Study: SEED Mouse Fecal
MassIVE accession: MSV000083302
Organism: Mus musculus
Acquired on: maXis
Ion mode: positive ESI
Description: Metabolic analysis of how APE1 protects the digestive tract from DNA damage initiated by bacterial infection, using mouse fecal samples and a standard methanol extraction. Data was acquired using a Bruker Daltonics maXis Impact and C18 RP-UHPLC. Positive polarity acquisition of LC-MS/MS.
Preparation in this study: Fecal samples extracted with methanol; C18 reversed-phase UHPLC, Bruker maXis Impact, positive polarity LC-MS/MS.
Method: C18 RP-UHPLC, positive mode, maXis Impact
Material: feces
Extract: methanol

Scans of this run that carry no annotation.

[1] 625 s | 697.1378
s (33-100%): 697.135. w (0-8%): 115.075	117.091	123.042	137.058	175.133	181.082	193.083	195.099	197.079	209.077	211.093	237.111	251.123	255.119	267.121	295.149	325.160	329.157	389.246	409.264	447.293	482.310	511.327	563.375	621.422	695.352	695.423.

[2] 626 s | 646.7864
s (33-100%): 123.042	137.057	175.133	181.083	197.079	209.077	237.109	255.121	313.163	329.155	380.244	389.251	409.266	409.771	438.283	447.294	467.309	496.326	505.332	563.372	621.418	622.419	643.541	644.533. m (8-33%): 195.099	211.093	313.202	341.155.

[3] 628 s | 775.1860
s (33-100%): 775.185. w (0-8%): 89.059	123.042	133.086	137.058	147.104	175.133	177.114	181.083	193.084	195.099	197.079	209.078	211.093	221.117	251.125	253.107	255.120	267.120	385.186	387.198	399.196	403.195	415.192	519.334	772.494	773.377	773.607.

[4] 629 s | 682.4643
s (33-100%): 682.460. w (0-8%): 115.075	117.091	121.063	123.042	137.058	175.133	181.084	193.086	195.100	197.077	209.078	211.095	237.109	253.104	255.120	267.121	271.117	295.151	311.146	329.155	353.160	365.194	369.187	447.292	678.941	679.197	679.451.

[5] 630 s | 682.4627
s (33-100%): 682.461. w (0-8%): 123.042	137.058	175.134	179.068	181.084	183.064	195.098	197.078	209.078	223.095	237.108	255.122	267.121	295.150	309.131	323.145	325.163	329.157	341.160	369.184	460.297	467.311	621.418	665.443	678.944	679.452	680.961.

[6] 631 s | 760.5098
s (33-100%): 760.510. w (0-8%): 89.059	115.076	117.090	123.041	133.086	137.059	181.083	183.065	193.084	195.098	197.077	209.078	211.093	251.124	255.122	271.115	295.151	311.147	329.157	385.181	387.198	399.199	432.269	505.334	757.401	757.597	758.996.

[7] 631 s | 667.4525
s (33-100%): 667.451. w (0-8%): 117.091	123.042	137.057	175.132	181.084	195.099	197.081	209.079	211.095	223.095	237.110	255.119	293.170	295.154	311.143	329.156	341.154	369.189	381.187	389.248	409.268	447.292	505.333	563.370	621.418	665.333	665.441.

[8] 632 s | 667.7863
s (33-100%): 667.785. w (0-8%): 117.092	123.040	137.058	179.068	181.084	183.062	193.083	195.099	197.077	209.079	233.174	237.108	251.128	253.104	255.120	313.196	329.157	349.195	380.244	389.250	409.267	438.288	447.289	467.308	496.327	505.333	621.421.

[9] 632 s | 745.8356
s (33-100%): 745.835. w (0-8%): 117.092	123.041	137.059	175.132	181.082	193.082	195.101	197.078	209.077	211.093	237.112	253.103	255.121	267.118	271.118	313.197	323.148	329.159	385.182	387.196	403.192	415.191	438.288	489.321	679.464	742.663	743.608.

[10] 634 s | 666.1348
s (33-100%): 123.043	137.057	181.083	197.079	237.111	329.155	380.246	389.253	409.266	438.284	447.292	467.307	496.328	505.333	525.350	554.366	563.374	621.418. m (8-33%): 157.122	175.132	186.125	209.078	313.200	351.223	438.788	467.811	525.854	622.421.

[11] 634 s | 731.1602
s (33-100%): 731.159. w (0-8%): 115.075	117.092	123.042	137.058	175.134	181.083	183.065	197.077	209.079	211.095	237.110	255.121	329.158	369.185	385.184	417.263	504.323	679.459	682.459	727.618	728.494	728.577	728.621	728.736	728.987	729.396	729.622.

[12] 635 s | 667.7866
s (33-100%): 667.787. w (0-8%): 117.091	123.042	137.057	175.133	181.085	186.123	197.079	237.109	255.121	313.201	329.158	351.221	371.241	380.245	389.249	409.267	409.767	438.286	447.293	467.308	467.807	496.325	505.332	525.346	525.851	563.377	621.421.

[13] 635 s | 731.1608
s (33-100%): 731.160. w (0-8%): 115.076	117.091	123.042	137.058	181.084	197.078	223.094	237.111	251.126	255.121	267.117	329.153	403.190	409.265	427.231	438.287	443.223	446.284	446.787	447.297	467.302	475.304	563.377	727.579	727.621	728.622	729.600.

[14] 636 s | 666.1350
s (33-100%): 117.092	123.042	137.058	175.133	181.083	186.124	197.079	209.077	255.120	313.197	329.157	351.223	371.237	380.245	389.251	409.265	409.769	438.288	438.787	447.291	467.308	496.327	496.836	505.332	525.349	554.366	563.375	621.416.

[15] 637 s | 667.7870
s (33-100%): 667.786. w (0-8%): 117.091	123.042	137.057	175.132	181.086	197.079	209.080	221.117	255.121	313.200	329.156	351.223	371.240	380.247	380.747	389.252	409.267	438.286	438.790	447.292	467.308	467.811	496.328	505.333	525.350	563.377	621.419.

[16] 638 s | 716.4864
s (33-100%): 716.484. w (0-8%): 81.031	117.092	123.041	137.058	193.084	195.099	197.080	209.078	211.093	237.108	255.120	267.119	329.157	341.158	385.186	387.201	395.247	409.263	415.194	424.272	447.293	667.446	667.783	668.118	713.347	713.616	714.967.

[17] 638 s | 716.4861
s (33-100%): 716.484. w (0-8%): 115.075	117.092	123.041	137.057	179.070	181.082	195.100	197.079	209.078	223.095	237.109	255.120	267.119	295.155	329.156	341.158	385.185	389.251	453.290	467.311	511.334	667.785	668.123	713.358	713.606	714.596	714.968.

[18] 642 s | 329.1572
s (33-100%): 123.040	183.063	255.121. m (8-33%): 113.060	121.063	123.079	125.023	137.057	179.071	181.084	195.100	197.078	223.092	225.078	237.112	239.089	327.177	329.156. w (0-8%): 95.047	97.066	99.081	119.090	122.034	138.063	153.092	179.104	221.113	327.216.

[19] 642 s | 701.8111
s (33-100%): 701.810. w (0-8%): 117.092	123.042	137.058	181.085	183.063	193.085	195.101	197.078	209.078	211.095	223.094	237.110	255.120	267.123	329.159	341.154	343.174	367.173	369.189	385.183	387.196	397.184	460.300	467.310	698.655	699.349	699.592.

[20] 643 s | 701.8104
s (33-100%): 701.810. w (0-8%): 123.043	137.058	181.085	193.084	195.100	197.078	209.079	211.095	237.109	251.128	253.106	255.121	267.120	329.157	385.182	387.201	403.195	409.266	431.281	438.290	447.292	467.307	489.320	525.348	698.622	699.373	699.592.

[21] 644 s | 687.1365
s (33-100%): 687.135. w (0-8%): 117.091	123.043	137.057	175.133	181.084	195.100	197.079	209.079	237.109	255.120	329.157	341.159	351.223	369.186	380.245	387.202	389.252	409.266	438.287	447.290	467.309	496.330	505.335	621.415	679.458	685.436	685.569.

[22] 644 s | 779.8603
s (33-100%): 779.859. w (0-8%): 81.031	89.059	117.092	123.041	133.086	137.057	181.084	193.083	195.101	197.079	211.095	237.111	251.126	255.122	311.146	329.157	381.185	387.196	403.200	403.243	409.259	419.191	461.288	477.235	519.321	533.343	777.527.

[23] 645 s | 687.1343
s (33-100%): 687.134. w (0-8%): 123.041	137.057	175.134	181.084	197.078	237.109	255.121	329.159	351.220	380.245	385.183	389.250	409.266	409.768	438.287	438.792	447.291	467.306	467.811	496.329	505.335	525.356	563.380	621.418	679.457	685.435	685.572.

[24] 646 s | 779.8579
s (33-100%): 779.858. w (0-8%): 99.080	123.043	133.087	137.057	181.083	195.099	197.080	209.081	223.095	237.111	253.107	255.121	263.164	295.151	311.144	329.159	403.196	403.246	415.195	461.789	490.314	505.326	519.330	577.370	737.503	776.511	777.472.

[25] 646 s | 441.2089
s (33-100%): 123.041	177.089	181.082	183.062	197.078	209.078	237.110	251.125	255.119	295.151. m (8-33%): 121.063	124.047	137.058	138.064	179.066	179.104	193.085	195.100	207.099	211.091	221.115	223.094	235.132	253.105	267.122	311.145	351.176	439.224.

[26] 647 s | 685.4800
s (33-100%): 117.090	123.041	137.057	175.133	186.124	193.084	195.098	209.077	313.197	329.158	351.222	380.245	389.250	409.265	438.288	447.292	467.309	496.330	505.332	525.348	525.851	554.374	563.374	621.416	679.460	682.200	682.448	683.356.

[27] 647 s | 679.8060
s (33-100%): 117.091	351.223	380.243	389.250	409.266	409.766	438.286	438.787	447.293	467.307	467.810	496.327	505.333	525.346	563.373	621.416. m (8-33%): 123.042	157.102	175.132	181.083	197.077	233.173	331.210	342.219	496.834	554.368	583.387	612.411.

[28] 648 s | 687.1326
s (33-100%): 687.132. w (0-8%): 117.091	123.042	137.057	175.132	181.083	255.120	313.196	329.158	351.221	380.242	389.252	409.266	409.767	438.289	438.788	447.292	467.306	467.807	496.329	496.830	505.334	525.346	554.369	563.376	621.418	679.458	685.433.

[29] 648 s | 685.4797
s (33-100%): 117.091	123.042	137.056	197.079	209.079	211.092	255.119	311.148	313.200	329.157	380.244	389.249	409.265	409.771	438.285	438.792	447.289	467.305	467.808	496.328	505.335	525.349	525.845	554.371	563.377	621.415	679.457	680.462.

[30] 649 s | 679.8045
s (33-100%): 123.041	175.133	371.241	380.246	389.252	409.265	438.285	438.787	447.289	467.309	496.326	496.830	505.334	525.348. m (8-33%): 117.091	137.056	186.124	197.077	313.195	329.157	351.224	380.747	409.769	467.808	525.850	554.372	563.376	621.412.

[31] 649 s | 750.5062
s (33-100%): 750.506. w (0-8%): 99.081	123.042	137.056	181.083	193.081	195.100	197.077	209.079	211.095	237.109	255.122	329.155	369.187	385.183	387.197	389.255	399.198	403.193	417.259	443.223	446.285	446.785	447.291	475.304	621.423	679.461	687.128.

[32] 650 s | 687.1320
s (33-100%): 687.132. w (0-8%): 117.091	123.041	175.133	181.082	329.157	331.209	351.224	371.241	380.244	389.248	409.265	438.284	438.787	447.293	467.307	467.809	496.326	505.333	525.347	554.367	563.372	583.389	621.415	679.455	680.459	685.436	685.566.

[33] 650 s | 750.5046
s (33-100%): 750.505. w (0-8%): 123.042	133.086	137.058	175.132	181.084	183.065	193.082	195.098	197.078	209.077	223.093	237.109	255.120	271.116	329.156	387.198	403.191	409.268	438.283	441.203	443.224	447.289	467.308	475.300	504.327	533.348	637.413.

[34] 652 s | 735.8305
s (33-100%): 735.829. w (0-8%): 99.081	123.042	133.085	137.057	157.120	175.132	181.084	193.086	195.099	197.079	209.079	237.109	255.120	271.114	329.153	369.190	403.191	409.266	453.291	467.309	496.334	525.349	686.797	687.133	687.468	687.798	733.359.

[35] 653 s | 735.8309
s (33-100%): 735.830. w (0-8%): 123.041	137.057	181.081	195.100	197.078	209.079	211.095	237.109	255.119	267.117	271.115	313.160	329.156	351.224	389.250	403.195	424.271	447.291	453.295	482.307	511.330	525.354	540.353	679.459	686.805	687.127	687.469.

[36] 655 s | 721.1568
s (33-100%): 721.155. w (0-8%): 117.091	123.041	137.058	181.083	193.083	195.099	197.078	209.078	211.095	223.093	237.111	255.118	267.118	313.163	329.156	341.158	385.182	387.198	403.193	433.280	447.293	718.470	718.720	718.972	719.224	719.345	719.386.

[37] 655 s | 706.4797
s (33-100%): 706.480. w (0-8%): 123.042	137.058	181.086	197.078	209.077	211.095	223.095	237.107	251.126	255.120	271.115	311.146	325.163	329.158	341.158	343.167	345.150	369.187	385.182	387.198	389.249	403.196	447.289	467.310	563.375	687.128	703.585.

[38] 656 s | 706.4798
s (33-100%): 706.479. w (0-8%): 123.042	137.057	181.084	193.083	197.079	209.078	211.093	223.096	237.107	255.120	329.157	380.246	387.201	389.247	399.195	403.196	409.267	438.286	447.293	467.304	496.326	496.831	505.332	525.350	554.370	621.415	679.454.

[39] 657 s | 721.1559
s (33-100%): 721.154. w (0-8%): 123.042	137.057	181.083	195.098	197.080	209.078	223.097	237.109	255.122	295.148	329.157	380.242	402.258	403.192	409.263	431.279	447.296	460.298	467.311	621.411	685.430	718.467	718.719	718.967	719.225	719.374	719.531.

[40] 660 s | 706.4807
s (33-100%): 706.481. w (0-8%): 117.092	123.041	137.057	181.083	255.121	313.200	329.158	351.225	380.243	380.747	389.249	409.266	409.770	438.285	438.790	447.292	448.294	467.308	467.809	496.327	496.832	505.335	525.347	525.849	563.378	621.422	679.456.

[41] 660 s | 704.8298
s (33-100%): 117.090	123.041	137.058	197.077	329.158	351.223	380.246	389.248	409.266	409.768	438.285	438.790	447.293	467.306	496.327	496.831	505.332	525.348	554.368	554.872	563.377	621.416	679.458. m (8-33%): 181.085	186.124	209.077	255.120	467.806.

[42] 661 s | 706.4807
s (33-100%): 706.481. w (0-8%): 117.092	123.042	181.084	255.121	313.199	329.157	371.239	380.244	380.750	389.251	409.267	409.767	438.288	438.791	447.293	467.308	467.810	496.328	496.830	505.333	525.353	525.853	554.371	563.378	621.415	679.460.

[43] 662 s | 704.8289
s (33-100%): 123.042	137.058	255.122	329.157	351.221	380.245	389.250	409.264	438.288	438.787	447.291	467.308	467.813	496.329	496.830	505.334	525.349	554.370	563.374	621.417	679.460. m (8-33%): 117.091	197.077	371.240	409.769	525.854	554.871	583.393.

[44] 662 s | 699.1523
s (33-100%): 117.090	123.042	175.133	313.198	371.239	380.243	389.252	409.265	409.768	438.286	438.790	447.292	467.306	467.806	496.330	496.830	505.335	525.348	525.852	554.373	697.634. m (8-33%): 181.084	209.078	233.177	351.225	563.375	679.459	696.705.

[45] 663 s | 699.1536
s (33-100%): 123.042	237.110	351.223	380.244	389.248	409.264	409.769	438.287	447.294	467.309	467.807	496.327	496.828	505.333	525.349	554.369	621.418	697.631. m (8-33%): 117.091	137.058	175.132	197.078	255.118	329.157	331.210	438.790	679.459	696.958.

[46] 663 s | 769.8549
s (33-100%): 769.854. w (0-8%): 123.041	137.059	181.082	193.085	197.080	209.080	211.093	237.108	251.127	255.120	267.118	329.159	369.186	397.186	405.245	409.267	411.202	425.217	446.281	447.290	496.328	511.333	679.461	706.481	766.500	767.359	767.644.

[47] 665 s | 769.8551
s (33-100%): 769.854. w (0-8%): 123.042	137.055	179.068	181.085	193.081	195.099	197.078	209.077	211.093	235.128	237.109	255.121	267.118	295.155	323.145	329.157	351.180	369.191	388.240	399.196	409.261	417.266	446.285	504.326	753.493	767.387	767.499.

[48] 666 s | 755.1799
s (33-100%): 755.178. w (0-8%): 117.090	123.042	137.058	181.083	183.063	195.098	197.079	209.078	211.094	223.094	237.111	255.121	267.120	329.158	341.158	367.173	369.185	419.194	424.273	438.284	447.291	482.317	706.142	706.479	706.814	707.154	753.385.

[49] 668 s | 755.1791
s (33-100%): 755.179. w (0-8%): 117.092	123.042	137.057	177.089	181.083	195.098	197.078	209.080	237.112	255.121	267.119	269.137	271.112	295.151	329.160	369.188	387.195	397.182	399.200	403.193	424.274	467.305	496.331	706.144	706.479	707.150	753.672.

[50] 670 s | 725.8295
s (33-100%): 725.828. w (0-8%): 123.042	137.057	181.084	193.083	195.101	197.079	209.078	211.093	237.109	255.122	293.135	329.156	369.191	381.187	403.196	409.217	409.264	438.285	447.294	467.306	467.808	554.369	679.464	685.434	686.440	722.231	722.470.

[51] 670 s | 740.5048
s (33-100%): 740.503. w (0-8%): 117.090	123.042	137.058	181.085	193.085	195.100	197.081	209.078	221.112	235.131	237.108	251.088	253.103	255.119	267.123	269.136	277.141	309.170	329.156	341.160	369.187	397.186	403.195	409.267	431.277	447.288	738.465.
